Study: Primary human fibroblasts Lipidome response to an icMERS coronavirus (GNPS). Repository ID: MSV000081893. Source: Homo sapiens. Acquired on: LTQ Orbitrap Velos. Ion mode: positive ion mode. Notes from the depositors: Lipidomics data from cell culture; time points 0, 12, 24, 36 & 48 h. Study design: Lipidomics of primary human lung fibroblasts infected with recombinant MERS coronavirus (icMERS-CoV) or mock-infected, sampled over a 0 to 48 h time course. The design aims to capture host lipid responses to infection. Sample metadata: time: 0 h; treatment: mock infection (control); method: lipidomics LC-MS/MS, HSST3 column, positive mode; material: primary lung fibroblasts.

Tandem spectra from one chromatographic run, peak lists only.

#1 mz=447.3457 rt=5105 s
85.1136 -> 19
99.1172 -> 17
141.1313 -> 71
149.0027 -> 6
167.1711 -> 1
287.7109 -> 2
289.1364 -> 100
289.9771 -> 2
307.2179 -> 31
307.8283 -> 1
429.4865 -> 1
431.1635 -> 5

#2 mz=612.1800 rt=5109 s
149.0444 -> 37
151.0411 -> 8
167.0550 -> 12
221.0835 -> 39
222.0840 -> 9
223.0801 -> 15
239.0937 -> 21
240.0940 -> 6
241.0899 -> 8
266.9990 -> 6
281.0500 -> 17
282.0511 -> 8
283.0478 -> 10
283.2642 -> 5
285.0086 -> 46
286.0089 -> 19
287.0057 -> 36
299.0608 -> 23
300.0609 -> 11
301.0580 -> 22
346.9722 -> 8
355.0687 -> 60
356.0694 -> 35
357.0661 -> 100
400.9836 -> 6
402.9811 -> 21
417.0340 -> 11
420.9908 -> 12

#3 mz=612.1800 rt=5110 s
221.1315 -> 5
222.1799 -> 1
223.1695 -> 3
267.1262 -> 1
269.1521 -> 2
281.0941 -> 3
282.1462 -> 2
283.1852 -> 5
284.3055 -> 2
355.0681 -> 57
356.1201 -> 39
357.0985 -> 100
357.9059 -> 3
371.1615 -> 5
372.1862 -> 1
373.1292 -> 6
417.1310 -> 2
527.3204 -> 4
551.7077 -> 1
552.4943 -> 4
553.7124 -> 2
554.5436 -> 1
576.5114 -> 2
579.1702 -> 11
593.6370 -> 6
594.5961 -> 8
595.4478 -> 11
603.2277 -> 1

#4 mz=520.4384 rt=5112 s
254.2706 -> 4
282.0555 -> 2
293.3274 -> 3
371.2588 -> 18
371.9314 -> 3
377.2448 -> 2
380.1304 -> 2
390.3839 -> 3
416.7609 -> 2
421.2592 -> 4
432.4117 -> 4
435.3010 -> 5
457.3491 -> 2
458.4052 -> 3
459.2792 -> 2
461.3871 -> 7
462.3792 -> 10
463.3416 -> 3
475.4716 -> 4
476.4041 -> 5
477.2936 -> 3
478.3692 -> 5
485.3745 -> 3
492.4498 -> 4
502.4969 -> 44
503.3889 -> 100
504.2036 -> 8
512.1911 -> 6

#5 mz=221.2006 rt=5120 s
94.9812 -> 4
97.1167 -> 3
105.0007 -> 4
118.1475 -> 15
123.0493 -> 10
129.0082 -> 2
131.1767 -> 3
133.0833 -> 5
136.0006 -> 3
139.1100 -> 1
150.1873 -> 6
151.1809 -> 22
161.0823 -> 12
164.1255 -> 7
175.2239 -> 22
177.0922 -> 11
179.2077 -> 13
185.1928 -> 7
193.1739 -> 25
203.2372 -> 100
204.2453 -> 5

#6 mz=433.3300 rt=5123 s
98.9840 -> 100
133.0857 -> 1
149.0230 -> 3
208.9524 -> 22
210.9496 -> 33
212.9467 -> 3
320.9178 -> 5
322.9164 -> 3
433.3261 -> 3

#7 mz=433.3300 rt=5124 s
85.0776 -> 19
127.1501 -> 24
141.1346 -> 27
149.0707 -> 12
154.1355 -> 4
209.0526 -> 7
210.9626 -> 8
213.1017 -> 2
275.1122 -> 40
287.9800 -> 3
289.1722 -> 45
293.2693 -> 17
307.2550 -> 14
316.9580 -> 2
319.0708 -> 14
320.0796 -> 4
320.9648 -> 100
321.9586 -> 10
322.9597 -> 86
324.0674 -> 3
345.1320 -> 6
357.2454 -> 3
373.2568 -> 6
375.3235 -> 7
391.3655 -> 3
397.4533 -> 5
415.3888 -> 37
416.3477 -> 25

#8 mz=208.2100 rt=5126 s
138.1272 -> 60
152.1429 -> 75
166.1585 -> 100
206.1902 -> 77

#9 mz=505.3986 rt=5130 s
221.1378 -> 5
223.1309 -> 7
281.1515 -> 8
283.1121 -> 21
308.2662 -> 5
319.2339 -> 6
343.2314 -> 8
355.2308 -> 5
391.2704 -> 6
397.3078 -> 5
401.2317 -> 5
405.3916 -> 5
417.1479 -> 12
419.8008 -> 6
421.0270 -> 5
443.7312 -> 8
445.3728 -> 32
447.0671 -> 20
459.2159 -> 6
460.4262 -> 6
461.3652 -> 5
463.1985 -> 7
469.5269 -> 16
470.3506 -> 8
487.3458 -> 100
488.3547 -> 36
489.2259 -> 7
497.1647 -> 35

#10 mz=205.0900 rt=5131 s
121.1028 -> 6
135.1430 -> 43
143.1902 -> 8
145.1490 -> 10
147.0826 -> 25
149.1838 -> 82
159.0641 -> 4
164.1132 -> 30
169.0956 -> 13
178.1714 -> 5
187.0762 -> 100
188.0867 -> 51
193.0245 -> 3

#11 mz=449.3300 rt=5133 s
85.0911 -> 20
141.0349 -> 33
142.0544 -> 38
143.1656 -> 10
165.1929 -> 3
289.2162 -> 33
290.2052 -> 65
291.2083 -> 51
307.3121 -> 3
308.1754 -> 20
309.2655 -> 27
331.2578 -> 3
361.3902 -> 8
365.2751 -> 3
385.4618 -> 3
387.2513 -> 4
389.3767 -> 21
391.3512 -> 14
393.2734 -> 6
405.2697 -> 3
407.4475 -> 5
408.3167 -> 5
413.4137 -> 8
414.3308 -> 11
419.3252 -> 4
431.3958 -> 100
432.2937 -> 27
433.1086 -> 24

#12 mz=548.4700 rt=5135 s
96.9951 -> 28
133.0855 -> 100
177.1098 -> 33
275.3377 -> 28

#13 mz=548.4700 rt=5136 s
251.0382 -> 5
296.0706 -> 5
305.3401 -> 5
306.2746 -> 6
359.1365 -> 5
380.4496 -> 8
388.4538 -> 4
417.3387 -> 6
434.5339 -> 5
436.3799 -> 4
463.2104 -> 8
464.2484 -> 6
471.2572 -> 21
474.1960 -> 12
475.4344 -> 100
487.2722 -> 6
488.3297 -> 21
489.3718 -> 11
490.3141 -> 21
502.4380 -> 10
503.4167 -> 9
512.6143 -> 6
513.4084 -> 10
529.7831 -> 17
530.4850 -> 67
531.4197 -> 92
532.3674 -> 6
538.9667 -> 6

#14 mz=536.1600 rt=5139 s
147.0652 -> 3
149.0445 -> 44
167.0550 -> 12
221.0838 -> 10
223.0629 -> 11
225.0421 -> 2
239.0941 -> 6
281.0504 -> 65
297.0821 -> 2
299.0609 -> 100
302.9077 -> 3
304.9018 -> 1
320.9182 -> 6
322.9138 -> 2
326.9645 -> 4
341.0168 -> 9
344.9755 -> 14
355.0708 -> 2
358.8430 -> 3
359.0276 -> 16
392.8486 -> 1
415.0355 -> 57
417.8560 -> 15
433.8513 -> 2
434.8599 -> 2
451.8615 -> 4
476.8690 -> 29
503.1066 -> 7

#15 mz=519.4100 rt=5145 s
281.2008 -> 10
295.2318 -> 4
303.8640 -> 5
327.3461 -> 6
342.3996 -> 6
373.2886 -> 5
379.3359 -> 4
382.2869 -> 4
387.2296 -> 7
395.4232 -> 7
403.4454 -> 5
425.4305 -> 6
434.1145 -> 13
443.4552 -> 11
445.4370 -> 8
458.6781 -> 5
459.3291 -> 22
460.3039 -> 9
461.4731 -> 14
462.2639 -> 6
476.3899 -> 8
477.4136 -> 11
483.4330 -> 8
484.3914 -> 8
501.4978 -> 100
502.4233 -> 30
503.2043 -> 24
510.4654 -> 5

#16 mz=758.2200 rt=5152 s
146.9806 -> 1
149.0444 -> 21
167.0551 -> 5
184.0728 -> 100
221.0837 -> 15
223.0627 -> 2
225.0422 -> 11
239.0940 -> 10
281.0500 -> 26
283.2610 -> 2
285.0094 -> 3
295.1016 -> 2
299.0607 -> 47
341.0166 -> 15
344.9759 -> 4
355.0685 -> 24
359.0273 -> 26
415.0351 -> 25
429.0873 -> 15
474.9994 -> 3
503.1055 -> 7

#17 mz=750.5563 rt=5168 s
184.1322 -> 6
361.2529 -> 11
364.3837 -> 25
366.0768 -> 6
378.1597 -> 6
387.2711 -> 20
390.1711 -> 26
474.4456 -> 6
514.4163 -> 6
537.6550 -> 8
544.5193 -> 6
609.8760 -> 8
626.7131 -> 25
632.8785 -> 16
662.5322 -> 7
663.6213 -> 19
665.3643 -> 22
666.3789 -> 12
678.7627 -> 6
690.4851 -> 35
691.5801 -> 13
692.5459 -> 28
693.3892 -> 6
707.8887 -> 15
715.7206 -> 7
732.6644 -> 100
733.4844 -> 34
734.6733 -> 9

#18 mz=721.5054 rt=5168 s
126.1219 -> 5
184.0728 -> 100
191.1239 -> 7
310.2043 -> 5
344.2901 -> 6
398.2928 -> 6
409.8176 -> 6
483.4511 -> 5
524.4750 -> 5
671.8624 -> 5
708.8091 -> 5

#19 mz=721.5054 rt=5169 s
184.1307 -> 21
373.2674 -> 14
387.0962 -> 17
469.4066 -> 11
533.5261 -> 12
575.6875 -> 15
580.4367 -> 7
595.3701 -> 23
601.5787 -> 11
606.7137 -> 26
623.7852 -> 10
632.7953 -> 12
635.8102 -> 8
636.6929 -> 9
645.6198 -> 14
648.4690 -> 8
658.4000 -> 11
661.5242 -> 54
662.4530 -> 11
663.5948 -> 21
677.5004 -> 10
679.0603 -> 8
685.7117 -> 16
694.0002 -> 10
702.9923 -> 41
703.7667 -> 100
704.5580 -> 39
705.5271 -> 24

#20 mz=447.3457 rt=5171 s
85.0915 -> 20
99.1052 -> 16
141.1141 -> 68
149.0375 -> 7
167.0614 -> 1
289.1285 -> 100
307.2055 -> 32
308.0748 -> 1
429.3800 -> 3
430.2018 -> 1
431.1571 -> 5

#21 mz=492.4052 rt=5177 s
325.2086 -> 7
337.2717 -> 4
343.1982 -> 9
352.2845 -> 3
358.2589 -> 3
382.2218 -> 4
391.1849 -> 5
393.2272 -> 17
394.3390 -> 5
405.3282 -> 8
407.1305 -> 8
409.3100 -> 3
418.2939 -> 4
429.1084 -> 8
431.7667 -> 10
432.4914 -> 13
433.3399 -> 11
434.3730 -> 12
447.4885 -> 100
448.3932 -> 6
449.2567 -> 4
450.3494 -> 5
456.3818 -> 6
457.2269 -> 8
463.9347 -> 3
474.3589 -> 51
475.4271 -> 26
483.5871 -> 8

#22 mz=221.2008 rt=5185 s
71.0327 -> 2
93.0282 -> 2
97.0950 -> 2
109.1092 -> 7
113.9916 -> 3
121.1084 -> 7
122.9697 -> 6
133.0663 -> 3
135.0754 -> 6
136.1303 -> 1
139.0435 -> 2
146.8522 -> 3
150.0050 -> 1
151.1680 -> 14
161.0345 -> 20
161.9935 -> 4
163.0990 -> 7
165.0887 -> 14
175.1474 -> 17
179.1170 -> 14
180.2223 -> 2
185.0020 -> 2
203.1156 -> 100
204.1067 -> 3

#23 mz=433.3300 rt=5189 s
98.9840 -> 100
100.9876 -> 1
123.1165 -> 1
149.0227 -> 3
208.9524 -> 22
210.9495 -> 32
212.9456 -> 3
320.9177 -> 5
322.9153 -> 5

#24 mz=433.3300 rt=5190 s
99.0379 -> 8
127.1290 -> 23
141.0967 -> 22
148.9864 -> 5
154.1259 -> 3
208.9422 -> 7
210.9680 -> 12
213.0668 -> 2
275.0589 -> 34
289.1117 -> 31
293.1788 -> 7
307.2297 -> 9
318.9526 -> 11
320.9075 -> 100
321.7968 -> 9
322.9157 -> 73
323.8439 -> 3
345.1285 -> 3
373.3602 -> 4
375.1616 -> 3
377.2342 -> 3
387.4313 -> 2
391.3815 -> 2
397.3860 -> 7
414.7885 -> 3
415.4975 -> 32
416.3427 -> 13
424.7629 -> 3

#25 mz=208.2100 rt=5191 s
166.1587 -> 100
179.1296 -> 64
206.1905 -> 76

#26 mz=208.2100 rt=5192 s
74.1068 -> 9
115.9506 -> 9
119.1043 -> 5
123.1547 -> 16
133.1423 -> 32
136.8847 -> 21
147.1143 -> 7
148.1783 -> 16
149.1787 -> 8
152.1664 -> 5
165.0165 -> 8
166.1401 -> 38
168.0780 -> 8
180.0352 -> 33
190.2164 -> 21
191.1958 -> 100

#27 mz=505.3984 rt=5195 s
280.9610 -> 7
281.9890 -> 8
283.0182 -> 7
295.2749 -> 5
319.3837 -> 5
323.2671 -> 6
335.2051 -> 5
361.2183 -> 7
363.2393 -> 6
365.3621 -> 5
375.3153 -> 5
387.2088 -> 5
405.3927 -> 8
407.3294 -> 8
416.1245 -> 5
417.1838 -> 15
420.2610 -> 7
428.3710 -> 7
445.3498 -> 34
447.2997 -> 21
459.6582 -> 5
469.4141 -> 12
477.4068 -> 8
483.4781 -> 9
487.4191 -> 100
488.4268 -> 22
489.2161 -> 9
496.9873 -> 16

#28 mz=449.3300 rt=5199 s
99.1101 -> 16
100.1270 -> 5
123.1113 -> 8
142.1236 -> 57
143.1262 -> 14
149.0706 -> 6
191.2348 -> 5
233.2631 -> 4
289.0764 -> 26
290.1534 -> 57
291.1916 -> 98
307.1184 -> 11
308.2326 -> 12
309.2734 -> 16
337.3568 -> 4
347.3438 -> 7
361.3390 -> 5
375.3817 -> 10
376.3087 -> 4
389.3339 -> 21
391.3907 -> 28
403.3274 -> 8
413.4257 -> 5
414.4535 -> 6
431.3911 -> 100
432.4129 -> 31
433.1691 -> 9
440.6760 -> 11

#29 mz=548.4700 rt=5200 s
113.1173 -> 47
129.9247 -> 50
133.0849 -> 100
143.0478 -> 45
212.1029 -> 42
301.3134 -> 45
307.6905 -> 44
322.7245 -> 44
357.9344 -> 56
369.9572 -> 59
390.3754 -> 52
515.0165 -> 52
525.0904 -> 52

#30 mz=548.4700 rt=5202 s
290.2749 -> 9
305.2108 -> 14
306.2187 -> 8
310.3867 -> 6
361.3945 -> 8
362.3935 -> 17
379.2935 -> 8
383.2831 -> 6
405.4524 -> 10
418.4301 -> 8
419.3596 -> 11
420.8118 -> 10
436.4862 -> 8
463.3355 -> 19
471.4185 -> 22
474.4737 -> 15
475.5605 -> 89
487.9806 -> 7
488.7162 -> 22
489.4075 -> 11
490.5394 -> 15
491.3844 -> 15
512.7072 -> 9
513.6758 -> 13
529.7605 -> 12
530.5162 -> 69
531.5663 -> 100
539.9057 -> 25

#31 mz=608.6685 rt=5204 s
552.4503 -> 7
590.8185 -> 100
591.7967 -> 45

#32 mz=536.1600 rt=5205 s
147.0652 -> 3
149.0445 -> 44
167.0550 -> 11
221.0838 -> 10
223.0630 -> 9
225.0424 -> 2
239.0942 -> 6
281.0503 -> 63
297.0819 -> 2
299.0609 -> 100
302.9077 -> 2
304.9037 -> 1
320.9181 -> 5
322.9137 -> 3
326.9650 -> 3
341.0168 -> 10
344.9754 -> 14
355.0684 -> 2
358.8429 -> 3
359.0275 -> 16
392.8494 -> 1
415.0353 -> 56
417.8560 -> 16
433.8513 -> 2
434.8589 -> 3
451.8612 -> 5
476.8690 -> 34
503.1066 -> 9

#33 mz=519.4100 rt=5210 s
193.1655 -> 4
281.2204 -> 11
295.3166 -> 4
332.3546 -> 4
333.3746 -> 4
337.2527 -> 3
341.2744 -> 4
346.2688 -> 5
379.4228 -> 4
407.3130 -> 4
434.2961 -> 12
435.2595 -> 5
437.4275 -> 4
443.4676 -> 6
447.4563 -> 10
459.3480 -> 19
460.4209 -> 8
461.4237 -> 14
462.7618 -> 9
475.4946 -> 7
476.3783 -> 8
477.4348 -> 6
483.5533 -> 8
501.4610 -> 100
502.2990 -> 20
503.2754 -> 20
509.7986 -> 4
510.9848 -> 6

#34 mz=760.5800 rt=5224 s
184.0181 -> 100
281.0583 -> 19
282.0969 -> 13
283.0800 -> 15
299.0834 -> 3
341.1328 -> 4
342.1348 -> 4
343.1040 -> 3
355.1147 -> 3
356.1304 -> 2
357.1078 -> 3
417.1266 -> 2
429.2325 -> 9
430.2197 -> 5
431.2056 -> 15
496.4576 -> 2
503.2039 -> 12
504.3131 -> 11
505.2531 -> 23
506.1537 -> 5
547.3615 -> 4
675.2844 -> 5
686.5889 -> 2
700.1219 -> 2
701.6626 -> 2
702.8964 -> 2
742.7384 -> 16
743.6267 -> 18

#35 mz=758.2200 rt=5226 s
124.9992 -> 1
146.9825 -> 1
149.0444 -> 21
167.0550 -> 6
184.0728 -> 100
221.0838 -> 16
223.0636 -> 1
225.0421 -> 10
239.0943 -> 8
281.0503 -> 28
283.2584 -> 1
285.0101 -> 3
295.1011 -> 2
299.0608 -> 45
341.0166 -> 15
344.9744 -> 4
355.0688 -> 22
359.0275 -> 23
415.0350 -> 26
429.0876 -> 15
475.0020 -> 3
503.1067 -> 6

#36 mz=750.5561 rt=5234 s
184.0719 -> 9
364.2286 -> 45
387.2419 -> 35
390.4200 -> 48
392.4794 -> 13
521.4642 -> 11
540.5632 -> 8
605.3340 -> 11
609.6522 -> 16
611.8644 -> 8
621.3678 -> 10
626.7307 -> 24
629.5607 -> 9
652.6367 -> 41
662.7367 -> 12
665.5026 -> 28
666.3079 -> 9
667.3566 -> 14
678.7500 -> 8
690.7540 -> 30
705.6406 -> 8
706.6790 -> 8
707.4722 -> 8
714.6741 -> 13
715.6658 -> 14
732.7377 -> 100
733.6791 -> 35
741.5000 -> 8

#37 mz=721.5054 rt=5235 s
465.4832 -> 16
467.3858 -> 10
533.4030 -> 11
548.1748 -> 17
551.5661 -> 15
575.7355 -> 13
580.7294 -> 13
589.5090 -> 11
594.3718 -> 14
595.4022 -> 18
606.7060 -> 17
621.7083 -> 9
623.7045 -> 16
633.1500 -> 10
636.5073 -> 21
645.5721 -> 16
661.3986 -> 51
663.6237 -> 29
676.6410 -> 11
678.9362 -> 12
685.6439 -> 10
686.6588 -> 11
702.7291 -> 27
703.7891 -> 100
704.5868 -> 32
705.5737 -> 14
711.3130 -> 10
712.6038 -> 11

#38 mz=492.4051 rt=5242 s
245.1355 -> 4
270.3057 -> 4
293.2052 -> 4
306.2465 -> 4
307.2417 -> 5
325.3969 -> 9
327.3029 -> 3
334.3413 -> 5
343.4046 -> 11
390.4684 -> 4
391.3897 -> 3
392.3433 -> 5
393.2684 -> 6
405.2490 -> 7
407.0043 -> 17
429.3747 -> 5
430.8590 -> 10
432.2778 -> 18
433.4954 -> 12
434.2664 -> 18
435.4560 -> 5
447.3648 -> 100
450.5334 -> 15
456.6698 -> 9
474.4869 -> 66
475.3919 -> 43
483.4014 -> 7
484.3136 -> 7

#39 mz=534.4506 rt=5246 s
97.1004 -> 3
118.0838 -> 3
145.0323 -> 4
150.1229 -> 3
288.9081 -> 19
296.3303 -> 6
300.9088 -> 8
305.1233 -> 4
306.9192 -> 12
317.9127 -> 10
318.9219 -> 7
320.9204 -> 6
322.9135 -> 14
340.7859 -> 3
347.9208 -> 20
356.8444 -> 7
372.8402 -> 5
380.7446 -> 3
385.1720 -> 5
415.8584 -> 40
416.8607 -> 7
431.8505 -> 6
433.8669 -> 14
474.8714 -> 100
475.8717 -> 22
485.3676 -> 4
492.8816 -> 44
493.8817 -> 9

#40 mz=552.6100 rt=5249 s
297.3181 -> 8
300.3337 -> 6
313.2495 -> 6
496.3895 -> 7
534.7079 -> 100
535.6913 -> 46

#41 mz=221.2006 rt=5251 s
123.0919 -> 7
125.1610 -> 3
133.1271 -> 1
137.1738 -> 7
139.0289 -> 4
144.1561 -> 1
147.1663 -> 2
150.0248 -> 2
161.1483 -> 9
162.1361 -> 4
163.1987 -> 20
175.9326 -> 3
178.0177 -> 1
186.2085 -> 6
193.2357 -> 14
203.1729 -> 100
204.1825 -> 12

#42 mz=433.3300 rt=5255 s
98.9841 -> 100
106.9031 -> 1
149.0229 -> 4
208.9525 -> 24
210.9496 -> 28
212.9471 -> 4
320.9185 -> 7
322.9145 -> 4
363.0256 -> 1

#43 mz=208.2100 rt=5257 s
124.1116 -> 64
166.1586 -> 100
179.1298 -> 60
206.1902 -> 70

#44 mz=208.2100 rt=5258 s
102.1101 -> 5
123.1642 -> 9
149.1915 -> 10
151.1371 -> 15
162.1775 -> 24
165.1045 -> 6
167.0421 -> 21
173.2161 -> 32
180.1894 -> 30
181.1110 -> 6
190.2333 -> 100
191.1756 -> 41
194.1069 -> 6

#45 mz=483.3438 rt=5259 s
135.0895 -> 4
171.0712 -> 8
227.1757 -> 8
251.2570 -> 6
277.1998 -> 4
283.2450 -> 11
284.2004 -> 6
309.3459 -> 4
329.2394 -> 13
343.1578 -> 13
351.3500 -> 4
365.0797 -> 10
395.3928 -> 9
399.3378 -> 4
401.2878 -> 5
409.3375 -> 9
423.2444 -> 18
424.2584 -> 11
425.3059 -> 18
436.4353 -> 4
437.8452 -> 5
439.4478 -> 5
441.2945 -> 9
447.3271 -> 9
465.3446 -> 100
466.3627 -> 91
467.2315 -> 5
474.8228 -> 18

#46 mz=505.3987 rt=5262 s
125.0312 -> 3
221.0535 -> 4
233.1461 -> 3
281.1607 -> 14
283.0894 -> 8
335.3264 -> 3
338.2151 -> 4
347.2606 -> 3
355.1853 -> 7
389.2164 -> 7
417.1448 -> 12
419.9033 -> 10
431.0999 -> 11
432.0751 -> 3
443.3319 -> 3
445.4208 -> 14
447.4061 -> 16
459.4121 -> 4
461.3209 -> 9
463.2174 -> 7
464.2748 -> 5
469.3388 -> 9
470.3125 -> 4
484.4536 -> 4
487.4380 -> 100
488.4707 -> 33
489.2092 -> 6
496.7577 -> 32

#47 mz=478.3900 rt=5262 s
102.8535 -> 1
106.9040 -> 1
109.1006 -> 3
155.1736 -> 1
251.3005 -> 1
260.7328 -> 2
263.9003 -> 3
278.8153 -> 1
281.9097 -> 3
302.3047 -> 2
304.9030 -> 15
320.9157 -> 3
322.9136 -> 35
360.8372 -> 32
418.8546 -> 17
419.8513 -> 100
436.8507 -> 2
437.8643 -> 2
443.4085 -> 1

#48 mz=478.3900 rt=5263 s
123.0955 -> 5
137.0659 -> 6
261.1999 -> 7
278.0411 -> 6
357.1752 -> 5
360.0306 -> 13
362.7350 -> 5
364.2728 -> 9
378.7833 -> 5
391.3124 -> 8
393.2893 -> 17
394.0597 -> 15
406.9614 -> 7
416.3481 -> 6
418.2228 -> 39
419.1342 -> 32
420.0588 -> 22
433.4646 -> 25
434.4236 -> 17
436.5215 -> 7
437.1305 -> 15
443.2186 -> 12
448.3199 -> 8
459.3448 -> 15
460.4339 -> 100
461.3364 -> 75
462.2573 -> 11
469.7920 -> 14

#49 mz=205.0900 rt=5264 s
95.1329 -> 7
123.1645 -> 6
133.1740 -> 11
135.1148 -> 23
145.1156 -> 20
147.1155 -> 44
149.1332 -> 97
159.2030 -> 31
161.1167 -> 5
163.1439 -> 43
164.1823 -> 13
177.1834 -> 33
187.2147 -> 100
189.2010 -> 6

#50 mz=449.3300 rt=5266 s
85.0618 -> 30
99.0726 -> 16
109.1346 -> 7
141.0991 -> 91
142.1034 -> 60
143.0993 -> 16
289.0549 -> 28
290.1312 -> 84
291.1694 -> 94
295.2308 -> 5
307.3686 -> 9
308.2761 -> 20
309.2062 -> 30
321.2699 -> 5
337.3452 -> 7
351.4143 -> 5
364.1844 -> 12
377.2520 -> 4
387.3791 -> 6
389.3370 -> 17
390.8116 -> 7
393.2381 -> 7
404.9160 -> 7
408.3839 -> 5
413.4762 -> 11
431.4491 -> 100
432.4315 -> 20
433.2019 -> 14

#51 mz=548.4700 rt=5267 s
108.1231 -> 41
120.9949 -> 58
133.0851 -> 100
149.8705 -> 31
182.1329 -> 38
194.2162 -> 34
253.9564 -> 38
391.0515 -> 37
396.4380 -> 34
417.1465 -> 35
417.1714 -> 34
444.0537 -> 36
486.5074 -> 38
